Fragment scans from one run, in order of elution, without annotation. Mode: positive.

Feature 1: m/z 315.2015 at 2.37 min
strong (>30%): 149.059 202.107 315.201
medium (5-30%): 119.090 125.088 128.086 133.081 141.089 159.004 175.013 175.102 175.124 176.125 181.057 193.140 200.132 203.061 204.030 210.146 211.180 227.076 227.109 246.128 279.105 279.165 296.190 297.188 313.123

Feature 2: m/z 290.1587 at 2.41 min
strong (>30%): 123.046 130.050 139.037 176.055 253.118 254.121 271.130 290.157
medium (5-30%): 106.036 109.099 113.071 120.081 121.085 132.030 139.006 154.087 166.089 174.102 177.060 182.126 186.109 193.128 194.109 208.069 226.120 244.157 244.189 273.083

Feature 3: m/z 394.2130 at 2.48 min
strong (>30%): 394.215
medium (5-30%): 84.045 127.081 139.051 143.119 163.047 168.072 175.123 181.093 185.175 192.106 193.079 213.188 220.105 228.127 243.135 246.129 260.148 297.106 315.185 348.203 350.166 357.192 357.226 376.163 378.164 389.087 392.185

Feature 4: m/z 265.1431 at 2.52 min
strong (>30%): 265.140
medium (5-30%): 92.058 93.068 95.050 105.071 151.075 155.114 159.119 160.066 170.105 172.093 173.079 173.137 175.113 183.103 186.090 187.110 188.119 189.090 191.119 193.085 196.091 201.127 207.103 223.109 247.128 248.132 249.113

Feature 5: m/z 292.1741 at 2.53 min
strong (>30%): 97.066 101.058 102.069 139.047 144.060 145.085 155.109 175.113 178.088 179.099 191.114 202.111 204.090 227.059 232.152 233.163 235.050 239.165 241.060 245.106 255.133 256.162 257.151 257.173 259.115 262.137 273.146 277.095

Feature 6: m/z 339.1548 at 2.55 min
strong (>30%): 339.156
medium (5-30%): 114.066 135.120 137.134 139.051 141.057 141.087 147.046 154.111 183.078 194.115 219.140 220.170 226.168 227.088 263.166 266.134 271.151 276.904 281.182 303.160 311.118 321.152 322.129 323.140 324.150 337.101 337.174

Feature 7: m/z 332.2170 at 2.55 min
strong (>30%): 159.077 176.103
medium (5-30%): 95.059 107.050 111.045 113.072 123.123 134.053 149.064 157.133 168.059 174.144 190.091 196.135 200.096 202.073 206.078 225.067 225.142 241.079 251.059 253.122 277.152 286.189 295.133 310.672 313.150 315.166

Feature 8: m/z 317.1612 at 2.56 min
strong (>30%): 174.104 317.159
medium (5-30%): 100.049 102.092 103.094 107.085 116.070 121.068 123.123 149.061 150.067 155.098 167.098 169.083 175.108 193.079 203.147 209.148 220.112 253.120 265.143 273.112 281.165 283.155 298.161 299.166 301.146 315.216

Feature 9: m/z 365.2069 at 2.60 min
strong (>30%): 123.048 363.152 363.196 365.208
medium (5-30%): 111.036 122.080 125.097 148.057 156.080 162.062 163.076 165.081 170.121 173.176 174.134 177.071 189.090 198.109 219.014 223.097 251.125 257.102 305.133 329.157 330.180 345.182 350.133 350.174

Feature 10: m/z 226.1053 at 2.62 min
strong (>30%): 123.082 127.075 209.153 226.103
medium (5-30%): 79.059 95.051 95.127 99.044 107.089 109.101 110.104 113.098 119.081 121.100 123.118 149.059 153.092 161.130 167.114 173.141 179.106 180.115 191.143 195.116 196.112 197.154 207.139 209.130

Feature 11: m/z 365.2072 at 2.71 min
strong (>30%): 365.208
medium (5-30%): 109.063 119.087 135.074 139.032 139.055 143.105 161.057 166.083 167.135 179.101 189.156 205.036 208.107 211.102 219.147 225.118 234.116 251.185 253.149 267.162 279.162 301.018 303.196 311.090 319.282 347.198 363.166

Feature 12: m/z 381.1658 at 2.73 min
strong (>30%): 381.167
medium (5-30%): 125.097 139.050 140.053 143.108 318.181 319.166 363.153 363.192
weak (<5%): 91.043 121.040 138.053 187.093 193.084 208.133 219.099 247.105 267.172 283.148 290.182 291.189 300.166 300.193 335.926 336.173 336.197 362.168 379.185

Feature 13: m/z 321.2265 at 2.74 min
strong (>30%): 143.106 161.115 285.169
medium (5-30%): 86.094 93.066 101.062 102.091 107.050 122.066 125.096 160.076 163.121 165.088 174.087 175.044 179.013 183.103 203.084 206.098 209.157 235.047 237.935 248.086 269.181 286.173 292.139 299.149 305.186

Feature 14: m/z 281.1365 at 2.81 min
strong (>30%): 85.067 95.061 121.038 183.102 187.112 191.105 193.126 225.113 265.143 271.095 281.133
medium (5-30%): 99.042 109.056 121.065 121.105 141.099 155.103 163.114 173.081 175.968 181.087 194.096 208.176 239.142 263.132 263.189 266.150 276.132

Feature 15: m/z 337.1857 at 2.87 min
strong (>30%): 337.187
medium (5-30%): 93.058 95.063 106.051 109.022 110.073 115.040 133.038 139.050 139.112 141.087 156.139 157.141 170.126 177.042 177.065 199.146 205.101 215.155 215.184 261.138 277.153 283.193 311.125 319.167 319.207 323.111 335.144

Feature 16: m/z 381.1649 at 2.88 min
strong (>30%): 121.041 181.046 381.170
medium (5-30%): 88.104 106.053 107.052 107.079 147.116 150.129 171.104 177.095 182.075 197.123 199.074 207.065 217.143 236.174 241.053 262.147 273.129 291.197 318.123 336.152 363.153 363.183 365.170 379.096 379.137

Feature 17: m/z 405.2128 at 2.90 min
strong (>30%): 280.164 405.213
medium (5-30%): 97.101 105.071 109.062 110.071 121.039 149.057 156.075 171.112 175.110 181.049 185.075 227.076 231.184 233.133 235.119 236.125 279.175 281.068 281.171 291.132 305.123 317.033 361.235 369.262 387.195 391.145

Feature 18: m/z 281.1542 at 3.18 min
strong (>30%): 93.067 107.050 109.101 110.073 111.042 111.076 112.033 133.064 137.025 141.028 145.063 147.082 159.079 161.098 165.091 166.116 175.114 183.067 183.124 187.110 192.134 201.082 201.122 210.082 217.105 238.184 245.151 263.138

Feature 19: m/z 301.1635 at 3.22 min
strong (>30%): 267.162 301.164
medium (5-30%): 88.037 111.043 121.070 131.084 136.078 137.060 137.095 139.110 140.041 158.106 165.052 169.122 176.121 183.105 191.104 206.172 208.181 209.107 209.148 211.065 215.091 227.134 227.169 282.191 284.168 299.145

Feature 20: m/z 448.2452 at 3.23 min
strong (>30%): 156.076 386.241 402.241 430.235 448.244
medium (5-30%): 111.072 123.092 133.102 153.128 157.079 177.116 195.098 207.180 238.094 243.103 248.205 263.121 342.257 352.141 353.255 358.239 359.260 368.235 375.153 384.233 403.249 431.224 446.234

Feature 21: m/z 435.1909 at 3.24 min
strong (>30%): 435.193
medium (5-30%): 107.050 133.063 139.051 390.243
weak (<5%): 105.073 109.056 121.067 123.120 140.059 158.101 159.084 181.100 181.132 182.086 211.134 221.093 239.165 255.164 263.078 263.100 324.154 325.079 332.238 339.193 433.155 433.219 433.272

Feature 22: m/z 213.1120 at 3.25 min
strong (>30%): 133.100 149.099 150.055 213.110
medium (5-30%): 99.042 101.064 105.071 106.036 107.086 121.149 124.117 136.047 150.097 153.128 167.100 168.121 171.044 177.097 177.124 194.129 195.105 195.126 196.137

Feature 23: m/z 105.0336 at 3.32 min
strong (>30%): 105.034
medium (5-30%): 93.680

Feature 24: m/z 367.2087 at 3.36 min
strong (>30%): 365.196 367.209
medium (5-30%): 114.053 133.102 139.082 143.051 143.105 151.112 188.051 193.107 232.104 235.132 241.053 249.150 251.125 252.124 259.192 266.144 275.854 290.084 293.137 308.224 309.170 320.682 331.158 349.200 351.151 365.666

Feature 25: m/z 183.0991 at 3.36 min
strong (>30%): 183.099
medium (5-30%): 100.074 108.039 109.110 123.080 137.131 149.096 154.130 155.086 157.129 164.087 165.135

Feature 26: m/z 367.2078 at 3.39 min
strong (>30%): 251.125 349.185 365.192 367.205
medium (5-30%): 140.072 165.057 167.069 185.087 195.118 202.103 207.042 211.133 230.114 231.127 232.146 247.139 249.140 253.131 265.157 267.172 291.155 309.162 310.173 331.194 332.188 339.109 349.130 364.824

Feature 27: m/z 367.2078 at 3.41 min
strong (>30%): 251.128 252.133 253.159 309.168 349.203 365.193 367.210
medium (5-30%): 101.072 143.105 165.078 181.047 189.109 196.104 204.107 207.137 225.121 233.109 251.100 285.069 287.134 331.218 347.144 347.183 348.180 350.205 351.188 353.270 365.244

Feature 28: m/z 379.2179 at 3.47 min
strong (>30%): 177.124 377.201 379.220
medium (5-30%): 109.103 121.068 135.081 137.095 138.055 143.108 157.017 161.105 165.073 189.054 196.078 203.107 239.145 248.111 249.153 268.106 272.086 281.151 320.222 325.209 345.172 357.735 358.153 362.197 363.175

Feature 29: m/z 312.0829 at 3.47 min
strong (>30%): 92.089 93.069 95.021 111.049 124.121 125.059 137.062 156.010 156.074 175.147 177.089 177.108 179.144 181.100 195.062 207.136 218.024 219.097 226.126 227.136 245.103 274.081 282.091 292.163 293.137 295.197 310.172 312.081

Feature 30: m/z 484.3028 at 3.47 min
strong (>30%): 156.078 332.149 482.276 484.302
medium (5-30%): 122.042 135.081 172.129 175.081 181.084 190.132 209.128 231.124 232.103 240.099 263.170 281.125 286.183 291.167 307.142 323.136 331.154 349.201 355.170 367.163 393.170 451.252 465.256 481.241

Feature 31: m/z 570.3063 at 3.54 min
strong (>30%): 184.074 570.302
medium (5-30%): 86.094 95.087 159.120 162.131 165.096 173.137 185.079 192.145 207.103 243.111 259.124 270.077 281.075 290.057 358.171 365.237 368.325 399.914 401.107 421.226 434.199 536.690 537.301 553.329 568.283 568.314

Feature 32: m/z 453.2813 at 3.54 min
strong (>30%): 451.264 453.283
medium (5-30%): 115.074 175.097 175.134 189.106 215.111 249.102 249.152 250.160 253.117 253.187 274.183 281.148 284.115 285.116 291.123 308.241 311.136 312.683 323.176 335.153 335.182 341.131 345.073 357.272 369.170 451.350

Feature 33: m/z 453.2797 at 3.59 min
strong (>30%): 451.231 451.269 453.283
medium (5-30%): 99.040 149.135 177.060 183.109 184.028 184.078 188.119 195.104 201.097 251.122 251.204 265.102 265.125 281.051 294.171 336.163 337.194 356.669 380.206 381.729 395.140 413.204 417.215 433.260 435.273

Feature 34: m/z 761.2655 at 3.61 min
strong (>30%): 181.050 343.102
medium (5-30%): 107.051 121.100 163.111 182.052 199.057 205.085 248.101 283.171 284.169 293.081 305.112 307.176 315.087 330.112 339.118 344.102 352.124 383.149 401.158 402.171 431.202 434.228 466.270 607.362 617.994 652.967

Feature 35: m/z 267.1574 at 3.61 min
strong (>30%): 180.102 267.155
medium (5-30%): 85.064 105.065 121.094 123.076 133.102 135.120 139.072 151.109 183.078 187.099 195.048 195.154 204.135 205.169 207.117 207.182 209.099 213.129 221.149 231.136 233.154 246.150 248.195 249.147 251.169 261.125

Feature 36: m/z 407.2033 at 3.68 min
strong (>30%): 407.203
medium (5-30%): 81.071 93.069 125.095 133.107 155.079 159.072 168.165 176.124 194.054 230.175 231.137 239.159 244.274 245.143 251.127 251.151 256.136 271.148 293.137 294.144 309.175 310.155 322.081 351.088 373.176 405.136 405.194

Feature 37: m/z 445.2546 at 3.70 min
strong (>30%): 97.066 114.093 123.046 126.095 129.094 153.091 167.049 169.809 215.149 216.125 233.080 239.131 245.137 293.145 296.297 334.209 349.169 350.670 379.232 385.221 402.247 403.248 409.216 425.249 426.232 427.188 427.246 443.263

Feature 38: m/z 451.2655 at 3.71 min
strong (>30%): 139.054 451.264
medium (5-30%): 111.082 119.091 133.088 146.099 173.097 183.093 195.124 200.093 204.187 211.134 243.108 251.160 256.079 263.170 275.159 283.095 317.205 335.181 369.235 431.225 432.284 433.220 433.251 435.273 449.169 449.255

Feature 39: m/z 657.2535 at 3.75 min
strong (>30%): 181.048 182.053 184.075 199.055 343.103 655.328
medium (5-30%): 149.155 175.078 177.058 205.084 211.039 236.104 249.082 288.113 311.221 325.198 330.256 339.124 379.207 381.181 415.150 433.158 455.186 610.440 641.221 644.022 653.777 654.314

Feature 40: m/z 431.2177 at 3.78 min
strong (>30%): 121.102 139.074 189.131 431.218
medium (5-30%): 91.054 99.043 107.089 125.095 135.115 137.095 139.051 141.064 143.110 161.138 183.102 194.159 201.125 211.067 216.129 223.138 224.118 231.146 233.090 324.189 325.219 329.081 415.201 429.226

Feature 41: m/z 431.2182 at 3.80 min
strong (>30%): 113.102 133.054 227.172 228.127 238.158 300.155 304.149 386.253 395.253 412.237 429.229 431.217
medium (5-30%): 139.073 164.114 172.133 181.047 193.048 201.046 217.146 244.152 280.204 299.103 305.206 361.238 394.721 395.227 395.286 397.255

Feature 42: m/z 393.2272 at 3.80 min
strong (>30%): 391.213 393.222
medium (5-30%): 99.040 109.105 116.069 125.057 133.100 139.049 155.111 163.111 178.061 178.124 183.102 187.101 189.133 193.117 193.170 205.119 223.135 239.137 244.108 271.160 273.151 335.141 348.209 351.703 370.184 391.170

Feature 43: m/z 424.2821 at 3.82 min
strong (>30%): 111.044 177.055 422.237 424.281
medium (5-30%): 107.087 113.060 127.038 147.077 150.129 161.097 175.094 203.073 208.075 221.114 245.102 246.157 267.122 281.075 307.105 321.227 331.230 347.258 371.223 378.281 379.277 407.248 409.222 422.250

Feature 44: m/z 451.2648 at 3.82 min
strong (>30%): 449.249 451.268
medium (5-30%): 95.085 99.044 109.096 123.081 131.049 139.046 163.131 167.105 191.064 192.178 208.138 213.121 217.146 221.114 223.132 227.076 275.113 292.166 335.158 357.249 387.271 404.246 431.225 432.420 433.195 449.199

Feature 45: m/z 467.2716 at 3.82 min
strong (>30%): 467.268
medium (5-30%): 93.071 95.080 119.086 135.079 139.050 156.080 163.078 171.105 179.139 207.114 234.165 274.130 277.180 289.095 291.105 337.202 351.184 366.202 382.181 405.269 409.249 413.213 447.103 448.211 449.258 465.248 465.304

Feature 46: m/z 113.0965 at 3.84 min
strong (>30%): 95.089 96.081 113.094
medium (5-30%): 83.033 105.979

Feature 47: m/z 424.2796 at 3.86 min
strong (>30%): 225.110 424.281
medium (5-30%): 101.063 143.068 166.070 169.121 176.153 182.083 209.077 213.112 215.138 243.188 263.163 269.223 275.123 311.153 350.239 354.248 357.264 387.206 387.262 388.203 390.294 398.751 407.240 409.228 416.189 422.256

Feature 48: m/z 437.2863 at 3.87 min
strong (>30%): 435.236 437.288
medium (5-30%): 150.056 151.075 156.075 181.052 189.131 195.062 207.102 226.116 229.131 233.101 248.111 251.090 251.128 265.050 307.242 309.179 313.194 332.203 337.187 341.247 377.228 379.196 381.232 386.202 419.283 435.269

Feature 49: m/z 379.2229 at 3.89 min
strong (>30%): 99.081 165.126 182.155 193.085 202.117 379.219
medium (5-30%): 107.089 121.105 127.114 154.100 169.112 175.131 179.101 191.102 205.155 214.106 224.139 235.150 247.126 275.176 308.188 315.226 344.257 346.168 359.209 361.272 377.202 377.713

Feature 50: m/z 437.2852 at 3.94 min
strong (>30%): 435.232 435.274 437.290
medium (5-30%): 91.054 99.048 107.085 114.066 168.059 172.090 178.085 183.099 227.128 228.134 240.157 253.076 265.057 275.142 280.141 293.171 305.165 327.227 356.109 392.292 417.232 418.247 421.291 434.705 435.195

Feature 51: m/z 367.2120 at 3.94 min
strong (>30%): 365.196 367.210
medium (5-30%): 105.069 127.079 133.086 137.099 145.106 157.104 161.136 163.110 167.157 175.126 197.078 199.156 205.081 216.111 218.130 245.199 275.133 295.084 308.192 319.168 331.209 332.195 349.199 349.235 365.152 365.225

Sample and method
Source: Homo sapiens
MS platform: maXis
Preparation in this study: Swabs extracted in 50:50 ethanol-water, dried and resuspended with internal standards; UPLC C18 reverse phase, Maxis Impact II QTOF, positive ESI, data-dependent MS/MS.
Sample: material: skin swab, lower back; time: Week 11; clinical group: healthy; method: reverse phase C18, positive ESI, Maxis Impact II
Title: Lululemon clothes study
Tags: clothes, beauty
MassIVE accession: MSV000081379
